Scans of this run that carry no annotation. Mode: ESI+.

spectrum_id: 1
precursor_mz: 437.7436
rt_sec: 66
ms2:
- [70.059, 35]
- [98.056, 11]
- [116.070, 6]
- [126.052, 18]
- [127.083, 100]
- [128.085, 5]
- [129.100, 27]
- [147.074, 11]
- [155.079, 55]
- [156.085, 5]
- [167.117, 9]
- [172.107, 4]
- [173.089, 5]
- [186.121, 12]
- [195.111, 11]
- [207.115, 4]
- [244.129, 73]
- [245.132, 5]
- [252.133, 7]
- [260.141, 4]
- [283.178, 54]
- [284.184, 9]
- [312.177, 5]
- [312.684, 11]
- [380.230, 40]
- [381.234, 5]
- [382.240, 5]
- [429.244, 5]

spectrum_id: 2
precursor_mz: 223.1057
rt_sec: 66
ms2:
- [84.076, 7]
- [86.090, 6]
- [103.050, 6]
- [120.077, 100]
- [130.083, 10]
- [147.111, 8]
- [149.061, 4]
- [166.085, 22]
- [173.124, 5]

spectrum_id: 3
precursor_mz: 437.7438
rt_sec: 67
ms2:
- [70.060, 40]
- [84.075, 7]
- [98.056, 20]
- [116.065, 6]
- [126.052, 21]
- [127.083, 100]
- [128.085, 5]
- [129.099, 29]
- [130.103, 7]
- [147.073, 18]
- [155.079, 73]
- [156.084, 8]
- [167.115, 15]
- [172.107, 6]
- [173.089, 13]
- [186.124, 28]
- [188.066, 6]
- [195.112, 13]
- [244.130, 80]
- [245.132, 11]
- [252.137, 14]
- [269.162, 8]
- [283.176, 57]
- [284.182, 6]
- [312.177, 14]
- [380.232, 57]
- [381.233, 15]
- [429.253, 6]

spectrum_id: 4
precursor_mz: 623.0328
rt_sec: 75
ms2:
- [415.963, 25]
- [455.983, 27]
- [475.993, 22]
- [477.988, 64]
- [540.005, 100]
- [558.026, 35]
- [623.029, 79]

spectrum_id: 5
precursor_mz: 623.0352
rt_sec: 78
ms2:
- [393.962, 39]
- [455.992, 31]
- [478.001, 31]
- [540.010, 100]
- [558.007, 27]
- [623.029, 77]

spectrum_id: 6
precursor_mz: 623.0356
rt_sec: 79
ms2:
- [331.952, 41]
- [351.951, 36]
- [477.990, 57]
- [540.005, 100]
- [558.016, 68]
- [623.034, 91]

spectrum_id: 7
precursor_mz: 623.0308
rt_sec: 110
ms2:
- [415.968, 34]
- [475.996, 70]
- [540.008, 100]
- [558.023, 56]

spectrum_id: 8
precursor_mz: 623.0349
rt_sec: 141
ms2:
- [393.971, 53]
- [457.982, 39]
- [475.993, 58]
- [477.996, 41]
- [540.004, 100]
- [558.029, 61]
- [623.035, 100]

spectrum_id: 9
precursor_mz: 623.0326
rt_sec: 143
ms2:
- [413.978, 68]
- [475.993, 30]
- [478.001, 29]
- [540.009, 100]
- [623.028, 64]

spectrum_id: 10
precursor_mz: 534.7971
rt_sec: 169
ms2:
- [70.060, 33]
- [98.056, 27]
- [126.052, 33]
- [127.083, 100]
- [128.087, 6]
- [129.098, 15]
- [147.074, 21]
- [155.079, 87]
- [156.083, 10]
- [167.117, 14]
- [186.123, 8]
- [195.114, 29]
- [244.128, 49]
- [245.129, 10]
- [252.134, 24]
- [283.176, 47]
- [284.180, 13]
- [312.179, 9]
- [349.185, 10]
- [360.706, 14]
- [372.224, 7]
- [380.232, 60]
- [381.234, 22]
- [457.755, 6]
- [477.284, 23]
- [478.284, 8]
- [526.298, 20]
- [527.299, 7]

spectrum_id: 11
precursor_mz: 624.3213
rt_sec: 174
ms2:
- [70.061, 9]
- [126.051, 6]
- [127.082, 8]
- [155.078, 6]
- [244.131, 14]
- [245.137, 5]
- [331.958, 8]
- [455.988, 9]
- [477.993, 9]
- [540.003, 24]
- [622.029, 100]

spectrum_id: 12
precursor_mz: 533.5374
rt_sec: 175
ms2:
- [70.060, 42]
- [98.055, 13]
- [101.066, 5]
- [126.052, 22]
- [127.084, 100]
- [128.088, 9]
- [129.099, 13]
- [155.080, 91]
- [156.083, 7]
- [167.079, 5]
- [167.117, 14]
- [195.112, 23]
- [209.091, 6]
- [226.125, 8]
- [244.129, 40]
- [252.134, 19]
- [283.177, 30]
- [312.182, 6]
- [312.689, 6]
- [349.178, 7]
- [360.704, 8]
- [380.232, 39]
- [381.233, 13]
- [477.285, 8]
- [526.297, 17]

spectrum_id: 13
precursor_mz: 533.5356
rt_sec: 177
ms2:
- [70.060, 47]
- [98.056, 20]
- [126.052, 20]
- [127.084, 99]
- [128.087, 9]
- [129.099, 19]
- [147.075, 9]
- [155.079, 100]
- [167.117, 13]
- [177.103, 7]
- [186.121, 15]
- [195.110, 28]
- [226.121, 10]
- [244.129, 29]
- [252.136, 24]
- [283.178, 35]
- [284.185, 8]
- [292.163, 7]
- [312.182, 8]
- [349.191, 11]
- [360.710, 12]
- [361.206, 8]
- [380.229, 74]
- [381.228, 11]
- [409.235, 15]
- [457.755, 7]
- [477.283, 20]
- [526.303, 17]

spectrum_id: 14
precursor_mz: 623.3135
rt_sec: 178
ms2:
- [84.038, 25]
- [127.085, 51]
- [155.081, 45]
- [244.130, 43]
- [277.119, 29]
- [477.991, 58]
- [540.007, 100]
- [558.024, 37]

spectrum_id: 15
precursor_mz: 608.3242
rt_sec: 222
ms2:
- [70.059, 13]
- [86.090, 8]
- [129.099, 25]
- [130.047, 33]
- [147.074, 57]
- [159.090, 100]
- [160.091, 10]
- [169.130, 12]
- [173.126, 54]
- [185.090, 11]
- [201.123, 13]
- [216.096, 12]
- [217.083, 37]
- [234.107, 54]
- [235.111, 9]
- [236.100, 8]
- [254.118, 10]
- [270.160, 7]
- [272.123, 16]
- [284.157, 15]
- [298.154, 15]
- [299.164, 8]
- [300.177, 8]
- [315.183, 28]
- [382.208, 9]
- [400.215, 9]
- [430.228, 12]
- [468.247, 9]

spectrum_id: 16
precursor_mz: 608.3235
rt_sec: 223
ms2:
- [70.060, 16]
- [84.041, 9]
- [86.092, 12]
- [129.099, 30]
- [130.046, 39]
- [147.074, 61]
- [155.080, 8]
- [159.089, 100]
- [160.093, 18]
- [169.130, 15]
- [170.046, 11]
- [173.127, 59]
- [174.133, 9]
- [197.123, 8]
- [199.071, 14]
- [201.124, 10]
- [217.082, 30]
- [234.108, 69]
- [235.110, 8]
- [254.116, 20]
- [272.126, 18]
- [284.163, 13]
- [298.160, 18]
- [299.156, 8]
- [315.183, 29]
- [387.204, 10]
- [430.225, 9]
- [555.272, 10]

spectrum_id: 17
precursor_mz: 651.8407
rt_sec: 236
ms2:
- [70.061, 6]
- [84.076, 49]
- [86.092, 13]
- [102.052, 5]
- [120.079, 7]
- [129.099, 100]
- [130.083, 9]
- [130.101, 7]
- [147.109, 8]
- [155.117, 7]
- [159.073, 6]
- [173.126, 54]
- [174.129, 5]
- [185.092, 10]
- [187.068, 13]
- [200.138, 15]
- [201.120, 28]
- [209.090, 5]
- [213.086, 20]
- [226.118, 9]
- [240.134, 16]
- [258.107, 17]
- [261.155, 7]
- [337.152, 5]
- [342.129, 8]
- [386.205, 7]
- [457.236, 10]
- [470.227, 10]

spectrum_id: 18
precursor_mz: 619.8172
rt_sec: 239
ms2:
- [70.059, 24]
- [84.040, 11]
- [84.076, 43]
- [86.092, 22]
- [102.051, 9]
- [120.078, 18]
- [129.100, 100]
- [133.057, 40]
- [155.116, 14]
- [173.127, 61]
- [185.091, 20]
- [200.141, 16]
- [201.123, 22]
- [213.089, 20]
- [214.091, 9]
- [227.066, 20]
- [240.134, 27]
- [242.079, 10]
- [244.091, 13]
- [256.167, 9]
- [258.109, 9]
- [342.128, 15]
- [386.203, 11]
- [457.241, 16]
- [470.229, 10]
- [540.014, 20]
- [549.278, 9]
- [586.323, 13]

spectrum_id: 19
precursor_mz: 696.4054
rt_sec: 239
ms2:
- [86.092, 9]
- [140.083, 5]
- [158.089, 5]
- [173.131, 4]
- [175.119, 6]
- [226.120, 6]
- [255.146, 22]
- [256.151, 6]
- [272.169, 6]
- [312.152, 5]
- [379.232, 5]
- [696.405, 100]

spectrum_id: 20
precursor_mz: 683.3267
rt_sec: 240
ms2:
- [129.098, 6]
- [133.058, 11]
- [187.072, 7]
- [209.056, 5]
- [212.107, 4]
- [216.095, 5]
- [227.068, 10]
- [229.154, 100]
- [230.155, 10]
- [240.097, 5]
- [244.093, 49]
- [245.097, 7]
- [292.094, 7]
- [310.106, 9]
- [317.138, 7]
- [327.130, 86]
- [328.128, 12]
- [345.144, 46]
- [346.142, 7]
- [356.112, 4]
- [412.208, 5]
- [427.178, 4]
- [440.218, 9]
- [553.778, 5]

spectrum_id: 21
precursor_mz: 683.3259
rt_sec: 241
ms2:
- [70.060, 6]
- [120.075, 6]
- [133.059, 14]
- [159.072, 6]
- [187.068, 10]
- [187.106, 6]
- [187.143, 5]
- [216.097, 6]
- [227.066, 13]
- [229.155, 100]
- [230.157, 19]
- [241.082, 7]
- [244.093, 71]
- [292.099, 7]
- [299.134, 10]
- [301.113, 8]
- [310.104, 15]
- [317.146, 7]
- [327.130, 99]
- [328.132, 9]
- [342.238, 8]
- [345.141, 60]
- [356.114, 6]
- [395.189, 7]
- [412.226, 7]
- [427.183, 6]
- [440.215, 17]
- [458.225, 9]

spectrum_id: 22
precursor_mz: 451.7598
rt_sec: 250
ms2:
- [70.059, 23]
- [72.074, 5]
- [86.092, 39]
- [87.052, 4]
- [87.094, 5]
- [113.071, 7]
- [115.082, 5]
- [120.074, 6]
- [128.104, 9]
- [173.127, 100]
- [174.129, 12]
- [185.102, 32]
- [186.106, 4]
- [201.123, 6]
- [237.136, 29]
- [238.137, 4]
- [254.161, 57]
- [255.163, 10]
- [256.171, 4]
- [259.156, 13]
- [287.056, 4]
- [302.171, 18]
- [332.159, 5]
- [351.697, 6]
- [352.202, 4]
- [373.238, 16]
- [384.204, 16]
- [401.231, 12]

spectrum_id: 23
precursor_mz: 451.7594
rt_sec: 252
ms2:
- [70.060, 21]
- [86.091, 41]
- [87.050, 5]
- [112.084, 5]
- [113.067, 7]
- [118.082, 4]
- [120.077, 9]
- [128.105, 6]
- [173.127, 100]
- [174.130, 7]
- [185.101, 22]
- [194.126, 7]
- [195.112, 11]
- [201.120, 7]
- [205.119, 4]
- [209.138, 4]
- [212.137, 5]
- [237.135, 21]
- [254.161, 45]
- [255.163, 9]
- [259.154, 8]
- [302.170, 9]
- [356.209, 6]
- [373.234, 12]
- [374.235, 4]
- [384.203, 7]
- [401.232, 13]
- [402.231, 4]

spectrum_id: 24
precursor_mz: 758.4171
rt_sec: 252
ms2:
- [70.060, 11]
- [86.091, 10]
- [129.101, 4]
- [155.077, 3]
- [173.093, 6]
- [187.066, 4]
- [187.106, 100]
- [188.108, 13]
- [199.107, 7]
- [201.087, 8]
- [215.139, 5]
- [288.154, 20]
- [300.159, 4]
- [329.153, 3]
- [357.145, 4]
- [371.191, 5]
- [428.255, 3]
- [438.232, 4]
- [442.235, 3]
- [460.243, 4]
- [488.238, 3]
- [529.294, 6]
- [532.322, 8]
- [589.285, 4]
- [628.366, 5]
- [629.371, 4]

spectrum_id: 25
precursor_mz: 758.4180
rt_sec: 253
ms2:
- [70.061, 5]
- [74.052, 4]
- [84.076, 6]
- [86.091, 13]
- [102.051, 5]
- [171.107, 4]
- [173.090, 10]
- [187.106, 100]
- [188.109, 11]
- [199.105, 4]
- [201.087, 6]
- [215.142, 4]
- [270.146, 6]
- [288.155, 16]
- [289.159, 4]
- [339.129, 5]
- [357.141, 4]
- [375.152, 4]
- [383.228, 3]
- [399.227, 4]
- [416.235, 4]
- [428.255, 6]
- [458.260, 4]
- [460.242, 4]
- [470.226, 4]
- [508.775, 4]
- [529.302, 4]
- [640.413, 4]

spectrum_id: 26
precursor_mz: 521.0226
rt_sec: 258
ms2:
- [84.039, 33]
- [84.076, 28]
- [86.092, 25]
- [90.049, 9]
- [102.050, 31]
- [120.078, 100]
- [121.081, 11]
- [128.104, 10]
- [129.099, 46]
- [155.078, 8]
- [173.127, 82]
- [174.128, 10]
- [177.100, 7]
- [201.084, 28]
- [201.124, 45]
- [205.091, 9]
- [228.136, 9]
- [228.169, 10]
- [231.157, 7]
- [243.151, 9]
- [282.178, 10]
- [299.202, 9]
- [300.190, 12]
- [330.187, 7]
- [370.248, 9]
- [447.246, 7]
- [499.321, 8]
- [518.324, 8]

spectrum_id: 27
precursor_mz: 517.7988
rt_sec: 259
ms2:
- [72.075, 12]
- [84.039, 22]
- [84.076, 29]
- [86.092, 14]
- [90.049, 18]
- [102.051, 30]
- [103.052, 9]
- [120.078, 100]
- [121.081, 12]
- [128.102, 5]
- [129.100, 36]
- [141.100, 5]
- [155.081, 6]
- [173.126, 83]
- [174.127, 11]
- [177.100, 16]
- [182.129, 7]
- [185.127, 10]
- [201.086, 53]
- [201.123, 45]
- [228.134, 8]
- [228.169, 13]
- [231.148, 6]
- [242.150, 12]
- [370.244, 8]
- [481.317, 6]
- [499.322, 10]
- [500.324, 5]

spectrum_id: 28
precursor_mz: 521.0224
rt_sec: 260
ms2:
- [84.040, 21]
- [84.075, 17]
- [86.092, 17]
- [90.050, 12]
- [102.051, 36]
- [120.078, 98]
- [121.080, 7]
- [129.099, 43]
- [155.079, 7]
- [173.126, 100]
- [174.130, 16]
- [177.100, 18]
- [185.128, 11]
- [186.126, 7]
- [201.085, 46]
- [201.122, 39]
- [205.097, 7]
- [228.134, 10]
- [228.169, 11]
- [231.147, 6]
- [242.151, 9]
- [295.213, 7]
- [300.191, 7]
- [361.221, 8]
- [370.243, 10]
- [481.315, 8]
- [499.327, 12]
- [517.316, 7]

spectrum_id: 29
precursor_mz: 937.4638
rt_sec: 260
ms2:
- [70.059, 12]
- [115.085, 7]
- [116.067, 8]
- [136.072, 15]
- [183.153, 7]
- [198.120, 13]
- [211.142, 10]
- [226.118, 100]
- [227.104, 13]
- [233.128, 12]
- [244.133, 9]
- [278.151, 8]
- [324.159, 8]
- [341.182, 50]
- [342.184, 12]
- [355.160, 23]
- [389.179, 33]
- [417.212, 6]
- [446.201, 10]
- [453.213, 9]
- [504.247, 14]
- [537.309, 7]
- [551.279, 12]
- [565.308, 9]
- [609.276, 11]
- [728.368, 10]
- [805.389, 24]
- [806.391, 11]

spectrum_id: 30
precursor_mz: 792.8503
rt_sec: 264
ms2:
- [70.059, 11]
- [86.090, 7]
- [136.071, 6]
- [187.107, 8]
- [195.104, 6]
- [215.104, 6]
- [216.099, 7]
- [217.082, 10]
- [227.059, 7]
- [229.118, 6]
- [229.154, 100]
- [230.161, 15]
- [245.076, 27]
- [270.114, 6]
- [312.157, 12]
- [340.150, 10]
- [358.163, 8]
- [360.104, 18]
- [373.134, 7]
- [438.151, 6]
- [455.170, 11]
- [456.182, 11]
- [460.168, 12]
- [559.235, 13]
- [584.218, 7]
- [681.236, 10]
- [699.267, 10]

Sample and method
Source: Homo sapiens
Mass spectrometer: maXis
Preparation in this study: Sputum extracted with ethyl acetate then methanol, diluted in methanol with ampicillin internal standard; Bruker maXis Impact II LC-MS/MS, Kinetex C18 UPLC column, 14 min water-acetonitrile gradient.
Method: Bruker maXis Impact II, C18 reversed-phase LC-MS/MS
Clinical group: cystic fibrosis
Material: sputum
Extract: ethyl acetate and methanol
Dataset: Longitudinal CF Sputum Samples
